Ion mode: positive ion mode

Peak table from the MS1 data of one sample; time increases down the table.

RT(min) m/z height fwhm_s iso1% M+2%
1.89 360.989 2.3e1 3 - -
1.89 381.067 2.0e1 3 - -
1.89 347.048 1.8e1 3 - -
1.89 189.001 1.6e1 3 - -
1.89 486.069 1.3e1 6 - -
1.89 348.063 9.1e0 6 - -
1.89 269.155 5.0e1 4 - -
1.92 170.047 4.4e1 4 - -
1.92 189.126 2.4e1 2 - -
1.92 169.014 2.1e1 4 - -
1.92 142.053 2.0e1 3 - -
1.93 116.077 1.0e1 3 - -
1.93 145.018 9.7e0 3 - -
1.94 322.070 1.5e1 4 - -
1.94 145.934 1.1e1 3 - -
1.94 102.014 8.1e0 2 - -
1.95 130.971 3.0e1 16 - -
1.96 143.962 1.4e1 7 - -
1.98 229.149 3.7e1 4 - -
1.98 137.063 3.0e1 4 - -
1.98 241.147 3.0e1 5 - -
1.98 121.069 1.3e1 3 - -
1.99 114.978 1.1e1 4 - -
2.00 113.969 4.9e1 11 - -
2.01 229.146 3.0e1 3 - -
2.01 649.157 2.0e1 4 - -
2.02 116.075 3.0e1 5 - -
2.03 322.081 1.0e1 6 - -
2.03 127.047 9.1e0 3 - -
2.04 193.127 1.0e1 4 - -
2.05 128.958 3.0e1 5 - -
2.07 130.971 3.9e1 11 - -
2.07 158.004 2.6e1 6 - -
2.08 241.151 1.7e1 3 - -
2.08 114.972 1.1e1 4 - -
2.09 145.931 1.2e1 4 - -
2.11 111.024 1.4e1 5 - -
2.12 141.962 6.2e1 42 - -
2.13 306.024 3.2e1 3 - -
2.14 275.102 3.9e1 4 - -
